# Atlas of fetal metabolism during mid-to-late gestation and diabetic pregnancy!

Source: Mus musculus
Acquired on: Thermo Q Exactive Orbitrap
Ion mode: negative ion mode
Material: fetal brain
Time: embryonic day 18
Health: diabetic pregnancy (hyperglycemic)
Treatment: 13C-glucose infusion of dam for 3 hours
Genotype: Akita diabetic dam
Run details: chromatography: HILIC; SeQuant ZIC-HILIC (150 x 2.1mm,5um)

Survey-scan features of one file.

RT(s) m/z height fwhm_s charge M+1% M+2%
756 198.039 2.4e4 16 - - -
756 86.023 2.4e4 26 - - -
756 126.054 2.0e4 26 - - -
756 110.019 2.0e4 16 - - -
756 80.266 1.9e4 16 - - -
756 170.081 1.7e4 491 - - -
756 158.080 1.7e4 552 - - -
756 172.023 1.5e4 26 - - -
756 896.176 1.4e4 19 - - -
756 269.247 1.3e4 283 - - -
756 264.159 1.2e4 512 - - -
756 125.034 1.2e4 395 - - -
756 152.070 1.2e4 476 - - -
756 114.018 1.1e4 387 - - -
756 150.000 1.1e4 43 - - -
759 685.094 1.8e5 26 - - -
759 358.007 8.1e4 29 1 20 -
759 502.010 7.5e4 26 - - -
759 701.061 6.0e4 26 - - -
759 761.086 5.0e4 19 - - -
759 320.018 3.6e4 23 - - -
759 687.069 3.2e4 19 - - -
759 874.196 3.1e4 23 - - -
759 783.065 2.4e4 23 - - -
759 184.932 1.9e4 157 - - -
759 501.014 1.7e4 26 - - -
759 441.022 1.6e4 26 - - -
759 85.003 1.3e4 33 - - -
759 124.039 1.2e4 124 - - -
759 159.101 1.0e4 17 - - -
762 440.006 5.6e4 20 - - -
762 707.072 5.5e4 26 - - -
762 306.165 4.8e4 26 - - -
762 553.130 4.5e4 36 - - -
762 244.165 3.2e4 20 - - -
762 723.042 3.1e4 26 - - -
762 535.993 2.3e4 13 - - -
762 379.988 2.2e4 20 - - -
762 360.041 2.1e4 26 - - -
762 729.051 1.9e4 26 - - -
762 441.967 1.9e4 33 - - -
762 201.086 1.3e4 23 - - -
766 364.012 6.8e4 20 1 26 -
766 461.987 3.3e4 36 - - -
766 379.999 3.2e4 36 - - -
766 575.111 2.5e4 20 - - -
766 483.983 1.9e4 17 - - -
766 246.960 1.3e4 320 - - -
766 200.002 1.2e4 309 - - -
766 138.986 1.1e4 95 - - -
766 75.993 1.1e4 309 - - -
766 99.007 9.6e3 57 - - -
769 182.954 6.6e4 263 - - -
769 386.006 6.1e4 20 - - -
769 494.171 3.4e4 13 - - -
769 385.993 2.4e4 20 - - -
769 316.888 1.7e4 13 - - -
769 285.036 1.6e4 23 - - -
769 309.051 9.4e3 13 - - -
769 228.203 8.5e3 281 - - -
773 195.904 1.5e5 37 1 7 -
773 272.882 1.2e5 30 - - -
773 170.995 1.1e5 292 - - -
773 196.902 3.1e4 37 - - -
773 273.882 2.6e4 20 - - -
773 123.945 2.5e4 37 - - -
773 258.920 1.8e4 167 - - -
773 144.914 1.4e4 55 - - -
773 115.919 1.3e4 27 - - -
773 243.080 1.3e4 20 - - -
773 197.956 1.0e4 93 - - -
773 116.913 1.0e4 27 - - -
773 201.075 9.4e3 309 - - -
776 114.932 5.3e4 65 - - -
776 192.910 4.5e4 41 - - -
776 112.936 4.4e4 20 - - -
776 319.062 3.1e4 16 - - -
776 290.893 2.0e4 27 - - -
776 195.050 1.3e4 150 - - -
776 116.941 1.0e4 34 - - -
779 175.023 2.2e4 97 - - -
779 341.190 1.9e4 20 - - -
779 169.086 1.5e4 426 - - -
779 154.060 1.5e4 54 - - -
779 173.095 1.4e4 20 - - -
782 131.081 1.4e5 23 1 6 -
782 235.077 8.3e4 27 - - -
782 369.196 5.0e4 20 - - -
782 279.067 4.8e4 27 - - -
782 293.062 4.6e4 27 - - -
782 384.190 4.1e4 23 - - -
782 183.028 4.0e4 126 - - -
782 271.080 3.9e4 23 - - -
782 213.083 3.8e4 27 - - -
782 253.075 3.5e4 27 - - -
782 257.085 3.4e4 27 - - -
782 178.058 3.4e4 23 - - -
782 229.060 3.3e4 27 - - -
782 308.056 3.0e4 247 - - -
782 174.100 2.8e4 27 - - -
782 347.214 2.7e4 17 - - -
782 315.043 2.5e4 30 - - -
782 319.047 2.4e4 24 - - -
782 362.146 2.4e4 27 - - -
782 295.032 2.3e4 27 - - -
782 391.178 1.9e4 17 - - -
782 343.061 1.7e4 38 - - -
782 211.059 1.7e4 27 - - -
782 251.093 1.2e4 23 - - -
782 337.025 1.2e4 20 - - -
782 341.041 1.1e4 17 - - -
782 295.041 1.1e4 20 - - -
782 156.076 1.1e4 27 - - -
782 317.023 9.5e3 24 - - -
782 385.031 8.9e3 17 - - -
782 118.931 7.8e3 48 - - -
786 301.049 4.7e4 27 - - -
786 232.923 4.0e4 129 - - -
786 174.945 2.5e4 174 - - -
786 335.024 1.4e4 24 - - -
786 173.044 1.2e4 289 - - -
789 124.006 3.7e4 121 - - -
789 182.897 3.5e4 24 - - -
789 182.939 3.4e4 67 - - -
789 216.927 1.2e4 72 - - -
789 328.057 1.1e4 188 - - -
789 320.894 1.0e4 73 - - -
793 154.946 5.3e4 206 - - -
793 174.953 3.0e4 216 - - -
793 317.872 2.1e4 24 - - -
793 164.034 9.4e3 302 - - -
796 158.942 5.1e4 313 - - -
796 153.065 2.3e4 28 - - -
796 184.987 1.6e4 352 - - -
796 276.931 1.5e4 114 - - -
796 240.869 1.3e4 76 - - -
796 196.927 1.2e4 240 - - -
796 238.869 1.0e4 150 - - -
796 166.045 8.3e3 84 - - -
800 298.912 1.7e4 171 - - -
800 174.916 1.0e4 272 - - -
800 237.870 9.5e3 140 - - -
800 234.871 9.4e3 115 - - -
800 105.018 8.2e3 86 - - -
803 173.956 4.6e4 161 - - -
803 184.951 1.8e4 55 - - -
803 180.951 1.4e4 188 - - -
803 307.994 1.1e4 272 - - -
803 238.887 9.0e3 31 - - -
806 118.950 4.3e4 271 - - -
806 286.012 2.0e4 212 - - -
806 220.935 2.0e4 219 - - -
806 262.906 1.4e4 49 - - -
806 258.890 1.2e4 292 - - -
806 236.920 1.0e4 155 - - -
810 449.103 1.7e5 21 1 28 22
810 224.047 4.0e4 18 - - -
810 471.085 3.8e4 21 - - -
810 136.960 2.8e4 216 - - -
810 182.996 2.0e4 46 - - -
810 493.067 1.2e4 21 - - -
810 235.180 1.0e4 292 - - -
814 209.100 4.0e4 28 - - -
814 184.953 1.5e4 49 - - -
814 249.093 1.2e4 18 - - -
817 152.925 1.7e4 230 - - -
817 307.078 1.2e4 69 - - -
817 94.969 9.5e3 189 - - -
821 184.936 2.0e4 65 - - -
821 167.943 8.5e3 134 - - -
827 186.932 9.0e3 147 - - -
831 138.930 1.9e4 25 - - -
831 493.942 9.9e3 17 - - -
834 260.872 2.0e5 28 - - -
834 118.941 1.0e5 28 - - -
834 282.854 6.8e4 28 - - -
834 300.852 2.7e4 25 - - -
834 322.846 2.4e4 25 - - -
834 471.959 2.3e4 21 - - -
834 358.849 2.3e4 25 - - -
834 184.951 1.8e4 140 - - -
834 378.841 1.7e4 25 - - -
834 280.859 1.6e4 28 - - -
834 278.870 1.5e4 21 - - -
834 340.844 1.5e4 18 - - -
834 298.828 1.4e4 17 - - -
834 276.846 1.4e4 25 - - -
834 240.895 1.4e4 21 - - -
834 388.818 1.4e4 21 - - -
834 380.830 1.3e4 39 - - -
834 146.919 1.2e4 24 - - -
834 316.830 1.1e4 17 - - -
834 294.848 8.4e3 14 - - -
834 388.890 8.1e3 88 - - -
834 136.990 8.0e3 77 - - -
838 182.930 3.6e4 60 - - -
838 192.918 2.1e4 271 - - -
838 215.046 1.8e4 306 - - -
841 166.060 9.0e3 105 - - -
845 182.956 5.8e4 150 - - -
845 184.936 2.2e4 88 - - -
845 208.933 1.3e4 129 - - -
845 174.039 9.2e3 32 - - -
849 194.939 1.8e4 251 - - -
849 123.945 1.3e4 60 - - -
852 281.247 8.1e3 175 - - -
855 529.942 1.1e4 14 - - -
855 125.059 9.9e3 316 - - -
855 133.017 8.3e3 175 - - -
859 158.924 1.6e5 28 - - -
859 340.838 1.3e5 25 - - -
859 362.820 4.4e4 28 - - -
859 178.914 3.6e4 21 - - -
859 358.836 3.0e4 49 - - -
859 380.818 2.4e4 28 - - -
859 139.005 2.1e4 310 - - -
859 320.861 1.5e4 21 - - -
859 438.815 1.5e4 21 - - -
859 297.151 1.5e4 397 - - -
859 551.926 1.4e4 21 - - -
859 218.897 1.1e4 14 - - -
859 360.825 1.1e4 28 - - -
859 229.888 1.1e4 18 - - -
859 273.890 1.0e4 77 - - -
859 356.803 9.5e3 21 - - -
859 402.799 9.5e3 18 - - -
859 223.027 7.9e3 269 - - -
862 384.802 1.7e4 28 - - -
862 186.903 1.1e4 25 - - -
862 149.059 8.0e3 255 - - -
866 272.921 9.6e3 141 - - -
869 99.007 1.0e4 81 - - -
869 280.872 1.0e4 148 - - -
869 260.128 8.5e3 303 - - -
869 253.085 8.1e3 106 - - -
873 182.896 4.3e4 35 - - -
877 206.045 9.3e4 309 - - -
877 268.070 3.4e4 272 - - -
877 159.101 7.9e3 296 - - -
880 184.933 1.4e4 42 - - -
880 240.888 9.7e3 165 - - -
884 182.997 2.0e4 39 - - -
884 182.945 1.9e4 28 - - -
891 398.822 7.9e4 25 - - -
891 250.035 7.9e4 313 - - -
891 209.891 2.8e4 25 - - -
891 136.948 2.4e4 261 - - -
891 198.907 1.3e4 21 - - -
891 240.142 1.1e4 316 - - -
895 142.961 1.9e4 303 - - -
895 420.804 1.8e4 25 - - -
895 182.929 1.6e4 28 - - -
895 420.792 1.1e4 25 - - -
895 438.802 1.0e4 60 - - -
895 166.076 8.1e3 213 - - -
898 290.016 1.8e4 268 - - -
898 224.946 1.1e4 290 - - -
902 320.894 9.3e3 28 - - -
902 150.936 9.2e3 174 - - -
905 182.896 3.4e4 46 - - -
905 305.993 1.6e4 282 - - -
905 156.950 9.4e3 248 - - -
909 182.990 4.7e4 101 - - -
909 280.904 2.5e4 286 - - -
909 184.989 1.3e4 25 - - -
912 140.964 1.2e5 309 - - -
912 182.936 5.2e4 38 - - -
912 165.942 1.3e4 303 - - -
912 377.140 1.0e4 248 - - -
915 235.952 2.5e4 148 - - -
915 172.916 1.3e4 286 - - -
915 168.947 9.4e3 53 - - -
915 242.912 9.2e3 279 - - -
915 266.037 8.4e3 255 - - -
919 183.029 4.1e4 60 - - -
922 238.947 1.6e4 290 - - -
922 152.969 1.2e4 258 - - -
922 166.060 8.8e3 24 - - -
926 478.788 9.8e3 25 - - -
930 184.953 1.1e4 24 - - -
933 182.929 3.1e4 28 - - -
933 141.965 1.6e4 323 - - -
933 330.912 9.4e3 268 - - -
933 355.876 8.4e3 49 - - -
937 334.041 9.0e3 258 - - -
940 132.983 2.4e4 272 - - -
940 184.936 1.9e4 138 - - -
940 173.968 1.1e4 192 - - -
940 355.096 7.9e3 227 - - -
943 176.940 3.5e4 299 - - -
943 148.960 2.5e4 275 - - -
947 76.990 1.2e4 306 - - -
947 156.938 1.2e4 265 - - -
950 266.009 1.0e4 255 - - -
950 430.870 9.6e3 206 - - -
950 248.079 8.0e3 55 - - -
950 356.865 8.0e3 136 - - -
954 190.917 9.9e3 255 - - -
957 166.060 8.7e3 28 - - -
957 394.857 8.4e3 146 - - -
961 251.946 2.0e4 192 - - -
961 350.893 8.7e3 136 - - -
964 292.915 1.2e4 153 - - -
968 328.923 1.3e5 219 - - -
968 406.900 6.5e4 227 1 23 -
968 182.930 3.6e4 49 - - -
968 188.953 1.7e4 261 - - -
968 315.884 1.2e4 195 - - -
971 156.941 1.3e5 309 - - -
971 172.975 1.7e4 282 - - -
971 184.951 1.7e4 119 - - -
971 99.007 8.7e3 38 - - -
975 182.956 5.6e4 66 - - -
975 392.861 1.8e4 191 - - -
975 414.843 1.6e4 199 - - -
975 214.932 1.5e4 282 - - -
975 234.925 9.7e3 248 - - -
975 168.057 8.0e3 132 - - -
978 252.942 2.2e4 209 - - -
978 232.936 9.2e3 170 - - -
978 370.891 9.1e3 139 - - -
982 336.866 2.0e4 220 - - -
982 330.920 1.5e4 188 - - -
982 156.947 1.1e4 237 - - -
982 253.085 1.0e4 87 - - -
982 83.992 9.9e3 319 - - -
982 240.021 9.0e3 237 - - -
982 166.060 9.0e3 41 - - -
982 111.043 8.0e3 114 - - -
985 270.892 1.1e4 167 - - -
985 388.852 9.4e3 163 - - -
985 210.925 8.1e3 159 - - -
985 388.890 7.8e3 76 - - -
989 125.023 9.0e3 309 - - -
992 372.874 1.4e4 237 - - -
992 256.889 1.3e4 286 - - -
992 316.880 1.1e4 170 - - -
992 174.973 9.5e3 234 - - -
992 87.018 8.1e3 178 - - -
992 168.947 7.8e3 41 - - -
996 314.884 6.2e4 213 - - -
996 276.925 1.3e4 181 - - -
996 312.909 1.3e4 167 - - -
999 154.970 2.4e4 170 - - -
999 184.951 1.7e4 34 - - -
999 234.931 1.5e4 283 - - -
999 232.948 1.4e4 160 - - -
999 272.915 1.1e4 136 - - -
1003 250.946 2.0e5 213 - - -
1003 354.040 8.5e3 121 - - -
1003 174.939 8.2e3 170 - - -
1003 370.850 8.0e3 73 - - -
1006 354.877 4.4e4 216 - - -
1006 154.958 4.4e4 216 - - -
1006 183.029 2.6e4 24 - - -
1006 152.982 2.2e4 199 - - -
1006 198.948 1.1e4 199 - - -
1006 256.915 1.0e4 188 - - -
1006 166.029 8.5e3 309 - - -
1006 199.132 8.0e3 94 - - -
1009 168.959 2.7e4 181 - - -
1009 158.974 2.5e4 300 - - -
1009 212.949 1.7e4 177 - - -
1009 447.994 1.2e4 185 - - -
1009 284.047 1.1e4 268 - - -
1009 215.066 8.2e3 121 - - -
1009 172.141 8.0e3 209 - - -
1009 366.045 7.9e3 76 - - -
1009 133.017 7.8e3 38 - - -
1013 182.955 5.1e4 52 - - -
1013 329.923 2.1e4 209 - - -
1013 328.886 9.5e3 178 - - -
1016 172.969 1.9e5 216 - - -
1016 254.918 1.2e5 216 - - -
1016 288.069 1.6e4 195 - - -
1016 248.079 9.1e3 66 - - -
1016 410.834 8.1e3 86 - - -
1019 185.026 1.5e4 199 - - -
1023 166.060 8.8e3 76 - - -
1026 182.944 1.6e4 24 - - -
1026 109.039 1.1e4 170 - - -
1026 216.914 1.0e4 244 - - -
1026 160.908 8.6e3 35 - - -
1026 208.952 8.0e3 87 - - -
1030 182.898 4.3e4 21 - - -
1030 156.907 2.5e4 42 - - -
1030 192.974 1.6e4 177 - - -
1030 371.964 9.0e3 251 - - -
1030 299.862 9.0e3 24 - - -
1037 255.917 1.6e4 198 - - -
1040 182.896 3.0e4 62 - - -
1040 182.941 9.0e3 31 - - -
1044 194.951 1.1e5 209 - - -
1044 376.859 3.0e4 138 - - -
1044 123.945 2.8e4 21 - - -
1044 254.930 1.7e4 149 - - -
1044 262.144 8.3e3 184 - - -
1047 167.052 1.1e4 303 - - -
1047 346.875 1.0e4 234 - - -
1051 300.903 1.4e4 86 - - -
